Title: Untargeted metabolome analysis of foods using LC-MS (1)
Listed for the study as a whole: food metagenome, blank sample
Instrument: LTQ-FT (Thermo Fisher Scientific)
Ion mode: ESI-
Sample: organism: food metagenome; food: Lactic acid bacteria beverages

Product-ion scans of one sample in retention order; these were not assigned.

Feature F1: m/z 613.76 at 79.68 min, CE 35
183.07 : 46
255.71 : 31
455.06 : 32
477.52 : 33
497.50 : 40
522.83 : 56
529.84 : 90
555.18 : 32
577.29 : 33
595.43 : 100

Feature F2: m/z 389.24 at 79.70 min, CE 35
187.10 : 16
219.12 : 21
261.53 : 15
303.37 : 22
343.09 : 18
345.51 : 17
355.24 : 13
371.21 : 100
372.37 : 13
374.19 : 14

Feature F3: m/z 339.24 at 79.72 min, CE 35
182.99 : 28
184.13 : 5
293.37 : 5
295.29 : 5
321.25 : 100
323.40 : 11

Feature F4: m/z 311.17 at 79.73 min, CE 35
183.05 : 100
184.06 : 22
247.19 : 15
249.29 : 20
267.29 : 21
269.38 : 9
272.85 : 10
292.68 : 11
293.35 : 94
311.32 : 9

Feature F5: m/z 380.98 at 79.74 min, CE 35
260.90 : 12
291.41 : 10
310.20 : 9
335.38 : 45
337.12 : 54
343.27 : 10
345.27 : 13
362.42 : 12
363.28 : 100
381.23 : 29

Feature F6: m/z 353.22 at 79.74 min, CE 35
183.11 : 6
213.02 : 5
259.22 : 14
309.40 : 7
335.32 : 100
337.33 : 29

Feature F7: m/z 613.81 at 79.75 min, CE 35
323.77 : 48
500.98 : 42
513.20 : 39
555.89 : 30
567.84 : 46
569.19 : 63
577.55 : 28
578.28 : 34
595.32 : 100
596.86 : 63

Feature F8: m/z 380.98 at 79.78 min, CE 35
168.94 : 19
258.15 : 20
299.23 : 12
320.99 : 13
335.22 : 25
336.60 : 28
337.35 : 28
341.11 : 15
345.39 : 37
363.28 : 100

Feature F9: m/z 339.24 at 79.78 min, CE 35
182.99 : 21
183.88 : 5
196.98 : 7
295.30 : 6
321.37 : 100
323.32 : 23

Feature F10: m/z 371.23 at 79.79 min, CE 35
313.49 : 4
325.22 : 5
327.30 : 9
341.16 : 4
353.27 : 100
355.14 : 4

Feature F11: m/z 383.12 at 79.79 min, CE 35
289.04 : 4
297.24 : 6
311.34 : 4
321.44 : 5
323.12 : 33
341.25 : 100
365.29 : 12

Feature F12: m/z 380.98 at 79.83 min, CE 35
118.90 : 27
168.87 : 15
231.11 : 14
252.96 : 20
284.24 : 13
296.79 : 17
320.11 : 18
336.57 : 20
345.20 : 30
363.16 : 100

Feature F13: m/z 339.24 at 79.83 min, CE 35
183.04 : 30
295.32 : 4
303.10 : 4
321.24 : 100
323.21 : 21

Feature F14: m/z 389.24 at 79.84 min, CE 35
157.04 : 26
191.01 : 13
219.11 : 33
303.32 : 18
343.20 : 61
345.19 : 16
353.27 : 13
371.18 : 100
372.39 : 19
374.06 : 15

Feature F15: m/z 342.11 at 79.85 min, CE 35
178.93 : 10
180.02 : 18
184.96 : 10
203.13 : 7
297.26 : 10
298.28 : 10
299.23 : 8
323.22 : 100
324.33 : 34
325.29 : 26

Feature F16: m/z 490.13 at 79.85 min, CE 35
343.24 : 10
359.49 : 7
443.74 : 11
452.35 : 17
454.25 : 100
455.55 : 12
457.15 : 8
471.58 : 11
472.79 : 12
473.47 : 11

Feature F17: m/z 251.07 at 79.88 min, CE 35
131.11 : 24
161.01 : 22
189.08 : 29
207.24 : 45
209.29 : 36
214.81 : 27
222.32 : 27
223.06 : 21
233.22 : 52
250.97 : 100

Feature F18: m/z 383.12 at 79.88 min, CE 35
321.89 : 4
323.08 : 57
341.17 : 100
352.91 : 9
364.42 : 21
365.24 : 21

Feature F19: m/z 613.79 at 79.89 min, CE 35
231.12 : 25
295.21 : 13
452.46 : 98
482.25 : 16
511.76 : 16
553.40 : 24
567.23 : 26
569.54 : 13
595.55 : 100
596.76 : 15

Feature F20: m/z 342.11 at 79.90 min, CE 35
143.98 : 11
160.94 : 10
178.99 : 11
179.98 : 14
199.22 : 9
297.51 : 12
323.26 : 100
324.31 : 48
325.31 : 28
326.37 : 10

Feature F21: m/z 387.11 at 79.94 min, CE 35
341.20 : 100
351.14 : 6
352.29 : 5
368.42 : 7
369.36 : 16
371.38 : 8

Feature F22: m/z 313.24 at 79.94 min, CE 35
183.13 : 6
184.94 : 7
239.15 : 7
241.10 : 6
251.32 : 29
267.12 : 8
269.20 : 23
293.62 : 6
295.21 : 100
296.10 : 7

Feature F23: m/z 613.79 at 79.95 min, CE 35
255.17 : 38
429.30 : 36
452.34 : 89
461.09 : 48
517.40 : 42
530.47 : 27
550.68 : 32
569.48 : 56
576.31 : 44
595.43 : 100

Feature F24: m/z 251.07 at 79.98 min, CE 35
130.97 : 26
161.06 : 31
190.88 : 21
204.92 : 19
207.16 : 63
209.39 : 33
214.85 : 63
223.04 : 33
232.83 : 63
251.18 : 100

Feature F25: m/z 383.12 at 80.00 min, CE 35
297.46 : 4
311.43 : 6
323.18 : 39
336.94 : 9
339.18 : 19
341.24 : 100
347.14 : 5
364.61 : 13
365.27 : 26
365.93 : 5

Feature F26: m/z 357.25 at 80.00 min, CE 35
341.31 : 100
342.40 : 4
343.40 : 8

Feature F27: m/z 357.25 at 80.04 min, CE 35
285.22 : 6
299.04 : 6
315.16 : 5
323.26 : 6
339.33 : 100
341.15 : 14

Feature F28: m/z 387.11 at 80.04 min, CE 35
327.32 : 4
341.16 : 100
343.27 : 4
368.89 : 10
369.51 : 13
371.17 : 7

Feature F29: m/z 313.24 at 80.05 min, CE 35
184.99 : 14
249.35 : 9
251.34 : 44
253.24 : 19
267.23 : 9
269.31 : 53
293.34 : 15
294.76 : 12
295.36 : 100
297.27 : 21

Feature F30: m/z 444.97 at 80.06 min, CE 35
381.14 : 100
401.29 : 4
408.32 : 4
426.49 : 8
427.44 : 4
